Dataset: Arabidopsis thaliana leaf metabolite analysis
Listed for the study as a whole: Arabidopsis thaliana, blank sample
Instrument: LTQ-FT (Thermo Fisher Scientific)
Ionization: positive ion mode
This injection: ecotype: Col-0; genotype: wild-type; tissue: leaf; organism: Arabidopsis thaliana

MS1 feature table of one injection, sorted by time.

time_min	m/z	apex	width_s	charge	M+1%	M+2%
32.64	1075.165	1.8e5	13	1	47	17
32.64	698.193	1.5e5	11	1	29	-
32.64	704.151	6.1e4	12	-	-	-
32.64	1060.196	5.5e4	16	-	-	-
32.64	735.085	5.3e4	14	-	-	-
32.64	207.065	4.9e4	8	-	-	-
32.66	700.139	1.3e5	11	2	61	-
32.66	225.076	6.7e4	11	-	-	-
32.67	1065.210	7.7e4	12	1	50	-
32.67	341.087	5.5e4	9	-	-	-
32.69	703.148	1.6e5	13	-	-	-
32.69	1059.193	9.7e4	16	-	-	-
32.69	1400.275	6.3e4	12	1	42	-
32.75	235.181	1.3e5	4	1	21	-
32.88	698.193	7.4e4	9	1	35	-
32.88	308.002	5.0e4	7	-	-	-
32.90	363.069	7.0e4	11	-	-	-
32.91	358.113	2.8e5	11	1	18	-
32.91	235.181	1.4e5	8	-	-	-
32.91	719.113	7.2e4	10	1	37	-
33.00	308.001	5.9e4	4	-	-	-
33.05	235.181	1.6e5	9	1	16	-
33.25	235.181	1.7e5	4	1	4	-
33.28	235.181	1.8e5	16	-	-	-
33.29	376.040	7.2e4	5	-	-	-
33.32	309.998	7.8e4	32	-	-	-
33.35	235.181	1.9e5	5	1	16	-
33.38	235.180	1.7e5	7	-	-	-
33.55	235.181	1.7e5	11	-	-	-
33.57	378.036	7.1e4	4	-	-	-
33.69	235.181	1.6e5	9	1	19	-
33.76	388.160	4.8e4	6	-	-	-
33.81	235.180	1.7e5	13	-	-	-
33.81	309.999	5.5e4	7	-	-	-
33.81	508.154	4.7e4	5	-	-	-
33.84	235.181	1.6e5	4	-	-	-
33.91	378.035	9.4e4	30	-	-	-
33.99	235.181	1.8e5	9	-	-	-
33.99	309.998	6.0e4	5	-	-	-
34.01	376.039	8.3e4	6	-	-	-
34.07	308.002	5.3e4	7	-	-	-
34.10	235.181	1.7e5	12	1	16	-
34.11	309.998	8.3e4	59	-	-	-
34.26	575.176	6.7e4	6	-	-	-
34.28	235.181	1.9e5	12	-	-	-
34.43	1119.726	5.6e4	70	-	-	-
34.44	882.390	7.7e4	7	-	-	-
34.46	235.181	1.7e5	14	1	18	-
34.46	742.219	9.7e4	12	1	44	-
34.46	811.418	4.9e4	88	-	-	-
34.49	821.324	4.9e4	6	-	-	-
34.63	235.181	1.8e5	17	-	-	-
34.66	457.207	6.9e4	7	-	-	-
34.67	1103.702	6.4e4	11	-	-	-
34.67	1139.653	6.3e4	6	-	-	-
34.69	710.193	5.3e4	18	-	-	-
34.70	742.219	1.2e5	13	1	47	-
34.76	235.181	1.9e5	8	-	-	-
34.82	457.207	1.4e5	7	1	20	-
34.88	512.234	4.8e4	11	-	-	-
34.91	235.181	1.8e5	6	1	19	-
34.99	308.001	5.7e4	4	-	-	-
35.02	235.181	1.5e5	4	-	-	-
35.03	309.998	7.8e4	13	-	-	-
35.08	612.192	5.3e4	5	-	-	-
35.17	235.181	1.8e5	14	-	-	-
35.17	742.219	6.0e4	7	-	-	-
35.24	376.040	8.3e4	5	-	-	-
35.29	496.181	5.7e4	6	-	-	-
35.37	235.181	1.8e5	14	1	13	-
35.47	309.999	7.6e4	6	-	-	-
35.64	235.181	1.6e5	5	-	-	-
35.81	235.181	1.6e5	5	1	24	-
35.85	235.181	1.8e5	25	-	-	-
35.93	309.999	5.5e4	7	-	-	-
35.94	1126.688	7.2e4	5	-	-	-
35.99	1123.623	5.3e4	26	-	-	-
36.05	309.998	8.6e4	24	-	-	-
36.05	308.001	8.4e4	38	-	-	-
36.06	235.181	1.8e5	23	1	14	-
36.14	810.916	1.2e5	1059	-	-	-
36.15	235.181	1.3e5	4	-	-	-
36.18	810.414	1.5e5	1043	-	-	-
36.31	235.180	2.0e5	22	1	16	-
36.34	309.998	7.7e4	6	-	-	-
36.41	543.207	7.3e4	6	-	-	-
36.64	235.181	1.7e5	15	-	-	-
36.67	235.181	1.6e5	4	-	-	-
36.78	339.217	5.0e4	6	-	-	-
36.78	518.296	4.8e4	7	-	-	-
36.79	308.001	8.9e4	68	-	-	-
36.79	501.269	7.6e4	12	1	31	-
36.81	309.998	8.6e4	4	-	-	-
36.81	523.251	7.0e4	12	-	-	-
36.85	309.998	7.2e4	5	-	-	-
36.87	235.181	1.9e5	10	1	18	-
37.02	1132.547	4.7e4	5	1	50	-
37.03	309.998	8.4e4	16	-	-	-
37.09	235.181	1.9e5	16	1	16	-
37.14	308.002	6.4e4	5	-	-	-
37.15	309.998	8.3e4	5	-	-	-
37.23	309.998	7.7e4	4	-	-	-
37.29	235.181	2.1e5	12	-	-	-
37.29	1132.547	5.6e4	8	1	56	-
37.49	235.181	1.8e5	10	1	15	-
37.50	1114.536	3.4e5	10	1	62	20
37.68	235.181	1.9e5	15	-	-	-
37.70	309.998	8.6e4	21	-	-	-
37.73	309.999	7.5e4	5	-	-	-
37.75	308.002	6.2e4	5	1	21	-
37.79	1146.563	8.8e4	9	1	62	24
37.79	510.197	5.0e4	7	-	-	-
37.81	309.998	9.5e4	7	-	-	-
37.82	235.180	2.0e5	7	-	-	-
38.00	309.998	7.5e4	7	-	-	-
38.03	1132.547	5.0e4	8	-	-	-
38.05	235.181	1.9e5	15	-	-	-
38.06	1146.563	7.4e4	10	-	-	-
38.06	396.223	6.1e4	7	-	-	-
38.09	235.181	1.9e5	13	-	-	-
38.14	376.039	1.1e5	7	-	-	-
38.34	1119.726	4.9e4	146	-	-	-
38.35	235.181	1.7e5	7	-	-	-
38.37	1128.552	3.2e5	11	1	57	21
38.41	1147.565	5.1e4	10	-	-	-
38.43	1114.537	3.4e5	11	1	59	21
38.44	235.181	1.5e5	4	-	-	-
38.52	376.038	1.2e5	145	-	-	-
38.55	1156.547	9.4e4	12	1	82	25
38.56	309.998	8.4e4	5	-	-	-
38.63	235.181	2.0e5	19	1	16	-
38.64	378.035	1.1e5	460	-	-	-
38.66	309.998	8.8e4	8	-	-	-
38.73	1160.579	4.7e4	14	-	-	-
38.75	235.181	2.0e5	14	-	-	-
38.82	1142.568	1.4e5	11	1	62	19
38.82	309.998	1.0e5	14	-	-	-
38.82	1174.559	6.6e4	8	1	65	-
38.84	551.283	6.3e4	9	-	-	-
38.84	349.237	4.8e4	7	-	-	-
38.85	529.301	7.6e4	10	1	30	-
38.99	235.181	2.0e5	15	1	18	-
39.11	308.001	8.7e4	4	-	-	-
39.17	811.418	6.4e4	424	-	-	-
39.20	551.283	6.5e4	8	1	29	-
39.22	235.181	1.8e5	10	-	-	-
39.29	235.181	1.9e5	8	1	18	-
39.35	1129.555	8.7e4	16	1	34	-
39.43	235.181	2.0e5	7	-	-	-
39.44	1128.552	1.5e5	16	-	-	-
39.47	235.181	1.6e5	4	-	-	-
39.55	235.181	1.7e5	4	-	-	-
39.56	1156.547	5.8e4	13	1	57	-
39.64	309.999	6.6e4	4	-	-	-
39.69	235.181	2.0e5	11	1	16	-
39.73	235.181	1.7e5	4	1	19	-
39.73	1188.573	5.8e4	14	1	76	20
39.81	1156.583	9.7e4	14	1	59	26
39.91	235.181	1.8e5	9	-	-	-
39.93	482.223	1.6e5	7	1	25	-
39.93	487.178	5.1e4	6	-	-	-
39.96	1184.578	5.4e4	11	1	49	-
40.00	235.180	1.8e5	15	-	-	-
40.10	308.001	8.4e4	6	1	27	103
40.20	235.181	1.9e5	7	-	-	-
40.37	309.998	8.6e4	9	-	-	-
40.43	235.181	1.8e5	15	-	-	-
40.44	308.001	1.0e5	47	-	-	-
40.47	235.181	1.7e5	3	-	-	-
40.50	309.998	1.0e5	24	-	-	-
40.61	235.181	1.7e5	5	1	18	-
40.66	235.180	1.9e5	25	1	15	-
40.82	309.998	1.0e5	7	-	-	-
40.87	309.998	8.9e4	3	-	-	-
40.88	308.001	6.9e4	5	-	-	-
40.93	235.181	2.0e5	15	1	14	-
41.01	235.181	1.7e5	4	-	-	-
41.17	235.181	1.4e5	5	-	-	-
41.20	235.181	2.0e5	17	-	-	-
41.20	376.038	1.2e5	46	1	17	-
41.35	235.181	1.7e5	12	-	-	-
41.41	309.998	1.0e5	22	-	-	-
41.41	234.098	7.8e4	6	-	-	-
41.58	235.181	1.9e5	26	-	-	-
41.58	309.998	9.1e4	5	-	-	-
41.75	309.998	1.1e5	13	1	14	10
41.91	235.181	1.7e5	7	-	-	-
41.94	309.998	1.0e5	8	-	-	-
42.02	235.181	1.8e5	12	-	-	-
42.05	309.998	9.4e4	5	-	-	-
42.10	308.001	1.0e5	5	-	-	-
42.17	376.039	1.2e5	5	-	-	-
42.22	309.998	1.1e5	9	1	17	-
42.23	235.181	1.7e5	6	1	18	-
42.35	308.001	9.5e4	4	-	-	-
42.43	235.181	1.9e5	12	-	-	-
42.48	235.181	1.6e5	4	-	-	-
42.55	831.450	8.3e4	9	-	-	-
42.57	235.181	1.8e5	5	-	-	-
42.57	826.495	6.0e4	9	1	47	-
42.63	308.001	1.2e5	5	-	-	-
42.84	235.181	1.8e5	14	1	17	-
42.84	308.002	8.4e4	7	-	-	-
42.91	311.995	5.4e4	46	-	-	-
42.94	308.001	1.1e5	28	-	-	-
42.98	309.998	1.2e5	56	-	-	-
43.04	235.181	1.8e5	12	-	-	-
43.04	309.998	1.1e5	6	-	-	-
43.16	235.181	1.8e5	14	-	-	-
43.25	271.188	6.2e4	14	-	-	-
43.28	271.189	4.7e4	5	-	-	-
43.37	308.001	1.2e5	26	-	-	-
43.38	309.998	1.3e5	9	-	-	-
43.51	826.495	5.7e4	8	1	47	-
43.52	831.450	1.1e5	10	1	50	-
43.54	309.998	1.0e5	3	-	-	-
43.58	235.181	1.8e5	16	-	-	-
43.73	308.001	1.1e5	8	-	-	-
43.76	309.998	1.3e5	14	-	-	-
43.81	308.001	1.2e5	6	-	-	-
43.87	235.181	2.0e5	24	1	17	-
43.88	376.038	1.2e5	130	-	-	-
43.90	235.181	1.7e5	5	1	19	-
43.99	863.477	1.0e5	11	1	47	-
44.11	235.181	1.7e5	12	1	23	-
44.24	235.181	1.6e5	8	-	-	-
44.34	376.039	9.0e4	5	-	-	-
44.34	891.471	6.5e4	7	1	56	-
44.35	235.181	2.1e5	14	-	-	-
44.52	235.181	1.8e5	12	1	21	-
44.52	311.995	4.9e4	184	-	-	-
44.61	873.461	6.7e4	9	-	-	-
44.62	845.466	2.2e5	11	1	52	11
44.62	840.511	1.1e5	10	1	45	-
44.67	235.181	2.0e5	22	-	-	-
44.70	309.999	1.2e5	5	-	-	-
44.70	729.382	6.9e4	8	1	48	-
44.70	833.466	5.5e4	8	-	-	-
44.76	1139.653	6.7e4	132	-	-	-
44.86	613.483	2.1e5	119	-	-	-
44.89	1254.534	6.9e4	73	-	-	-
44.94	859.482	8.6e4	21	1	56	-
44.95	308.001	1.4e5	15	-	-	-
44.95	309.998	1.3e5	7	-	-	-
44.95	956.622	1.1e5	107	-	-	-
44.95	957.566	6.0e4	73	-	-	-
45.03	891.472	7.2e4	7	1	39	-
45.04	235.181	1.9e5	7	-	-	-
45.04	309.998	1.5e5	80	-	-	-
45.10	957.064	7.7e4	75	1	36	-
45.13	309.999	9.3e4	4	1	23	-
45.15	614.486	9.7e4	116	-	-	-
45.20	235.181	1.9e5	4	1	16	-
45.23	235.180	1.9e5	4	1	17	-
45.24	954.615	5.2e5	124	1	60	-
45.24	833.466	5.8e4	19	-	-	-
45.26	956.562	7.5e4	74	-	-	-
45.27	235.181	1.9e5	9	-	-	-
45.30	1253.531	8.3e4	142	-	-	-
45.36	815.455	2.1e5	11	1	46	18
45.36	810.500	1.1e5	10	1	44	-
45.44	235.181	2.0e5	11	1	16	-
45.44	488.271	5.0e4	42	-	-	-
45.48	873.461	8.6e4	9	1	53	-
45.48	840.510	8.3e4	11	-	-	-
45.51	845.466	2.5e5	10	1	55	-
45.54	1021.542	6.4e4	81	-	-	-
45.59	235.181	2.1e5	13	-	-	-
45.59	308.001	1.4e5	7	-	-	-
45.59	1140.656	5.0e4	67	1	41	-
45.60	309.998	1.5e5	24	-	-	-
45.63	235.181	1.6e5	5	1	20	-
45.63	975.545	6.4e4	38	-	-	-
45.69	959.571	4.9e5	86	1	57	19
45.72	235.181	1.6e5	4	1	17	-
45.75	876.516	4.9e4	23	-	-	-
45.77	235.180	2.0e5	9	-	-	-
45.78	609.281	4.1e5	196	-	-	-
45.81	378.037	8.8e4	5	-	-	-
45.84	875.513	8.2e4	23	-	-	-
45.84	891.508	8.1e4	12	-	-	-
45.93	833.466	1.3e5	10	1	44	-
45.96	815.455	4.3e5	20	1	43	10
45.96	810.500	9.2e4	18	1	59	-
45.99	877.492	1.0e5	9	1	49	-
46.02	308.002	1.0e5	7	-	-	-
46.02	923.498	5.4e4	33	-	-	-
46.05	933.482	5.9e4	7	-	-	-
46.07	235.180	1.8e5	14	-	-	-
46.10	789.403	6.1e4	12	1	43	-
46.19	905.487	2.6e5	10	1	50	13
46.19	309.999	1.1e5	6	-	-	-
46.22	235.181	2.1e5	14	1	16	-
46.22	308.001	1.6e5	4	-	-	-
46.22	919.503	5.9e4	14	1	52	-
46.26	877.493	8.3e4	11	1	55	-
46.31	891.508	7.3e4	35	-	-	-
46.32	309.998	1.6e5	40	-	-	-
46.32	308.001	1.3e5	4	-	-	-
46.34	235.181	1.7e5	5	-	-	-
46.46	861.497	5.0e4	10	1	53	-
46.48	875.476	5.9e4	8	1	43	-
46.54	877.492	1.6e5	13	1	50	-
46.61	901.492	6.5e4	9	1	49	-
46.63	235.181	1.7e5	4	-	-	-
46.63	848.485	5.3e4	14	-	-	-
46.66	308.002	9.4e4	7	1	23	-
46.72	815.455	5.7e5	14	1	52	11
46.72	810.500	7.5e4	11	1	43	-
46.75	905.487	1.9e5	10	1	51	-
46.76	235.180	2.0e5	13	-	-	-
46.79	875.476	1.5e5	11	1	50	-
46.81	874.501	1.0e5	21	1	38	17
46.87	757.413	1.6e5	10	1	48	-
46.90	235.181	1.9e5	11	-	-	-
46.97	873.497	2.4e5	21	-	-	-
46.99	311.995	4.9e4	60	-	-	-
47.06	810.500	6.4e4	8	1	53	-
47.08	815.455	7.5e5	10	1	49	11
47.08	235.181	2.0e5	10	-	-	-
47.08	309.998	1.4e5	15	-	-	-
47.08	308.001	1.4e5	24	-	-	-
47.14	235.181	1.6e5	5	1	21	-
47.23	235.181	2.1e5	12	-	-	-
47.24	813.440	5.5e4	13	1	54	-
47.27	847.482	1.4e5	13	1	51	13
47.29	308.001	1.3e5	14	1	16	105
47.30	875.477	1.6e5	13	-	-	-
47.30	877.493	1.2e5	33	1	52	12
47.35	876.480	7.9e4	14	-	-	-
47.43	235.181	1.9e5	5	-	-	-
47.52	235.181	1.8e5	8	-	-	-
47.52	844.490	6.9e4	19	1	39	-
47.56	847.482	1.4e5	11	1	44	15
47.56	378.036	7.3e4	5	-	-	-
47.61	378.035	9.7e4	19	-	-	-
47.68	843.486	1.5e5	20	-	-	-
47.68	610.284	1.4e5	194	-	-	-
47.71	235.181	1.9e5	14	-	-	-
47.77	815.455	1.8e5	9	1	49	-
47.77	875.477	1.2e5	15	1	52	-
47.85	235.181	2.3e5	5	1	19	-
47.85	1123.624	9.6e4	378	-	-	-
47.86	309.998	1.3e5	7	-	-	-
47.94	1126.688	9.7e4	10	-	-	-
47.95	235.181	2.2e5	11	-	-	-
47.95	308.001	1.5e5	122	-	-	-
47.95	794.938	1.0e5	10	-	-	-
47.95	1124.628	6.0e4	9	-	-	-
47.97	309.998	1.6e5	6	-	-	-
47.97	1383.737	1.1e5	10	-	-	-
47.97	1150.494	4.8e4	9	-	-	-
47.97	1198.143	4.8e4	12	-	-	-
48.00	797.444	3.6e6	15	1	45	12
48.00	792.489	1.2e6	5	1	44	14
48.00	613.410	7.3e5	11	1	34	7
48.00	775.463	3.1e5	11	1	43	13
48.00	1069.738	7.0e4	5	-	-	-
48.01	813.419	4.2e5	14	1	48	9
48.03	1181.665	1.7e5	8	2	117	-
48.03	794.436	1.1e5	10	-	-	-
48.03	1384.740	8.4e4	9	1	52	-
48.09	847.482	1.1e5	20	1	57	-
48.16	235.180	2.0e5	4	1	16	-
48.18	875.477	2.5e5	11	1	48	-
48.33	1139.652	7.7e4	5	-	-	-
48.34	1126.688	1.3e5	5	-	-	-
48.37	844.490	1.4e5	20	1	28	-
48.41	1123.678	1.6e6	5	1	68	-
48.41	235.181	2.4e5	22	1	16	-
48.44	843.486	2.8e5	20	-	-	-
48.50	235.181	2.2e5	6	-	-	-
48.56	824.515	1.7e5	16	1	53	-
48.56	831.477	1.3e5	21	-	-	-
48.56	845.445	1.2e5	17	1	48	-
48.59	235.180	1.9e5	7	1	18	-
48.60	829.442	5.3e4	23	-	-	-
48.65	848.485	6.0e4	6	-	-	-
48.68	645.436	4.9e4	19	-	-	-
48.69	235.181	2.1e5	9	1	17	-
48.71	829.471	9.1e5	22	1	47	-
48.74	857.466	1.8e5	14	1	48	-
48.84	847.482	9.2e4	23	-	-	-
48.84	903.508	5.2e4	14	-	-	-
48.87	235.181	2.1e5	5	1	14	-
48.93	799.460	8.8e4	11	1	52	-
48.93	875.477	4.7e4	10	1	52	-
48.96	235.181	2.0e5	7	-	-	-
49.05	1125.684	4.0e5	5	-	-	-
49.07	235.181	2.2e5	8	-	-	-
49.11	830.474	1.9e5	14	1	25	-
49.11	824.516	4.8e4	11	-	-	-
49.20	857.466	7.2e5	13	1	51	13
49.20	852.510	1.1e5	5	1	45	-
49.20	873.440	7.7e4	13	1	54	-
49.23	309.998	1.3e5	4	-	-	-
49.30	843.486	2.5e5	15	1	45	13
49.34	861.497	7.6e4	12	1	61	-
49.34	311.995	5.2e4	14	-	-	-
49.43	235.181	2.3e5	17	-	-	-
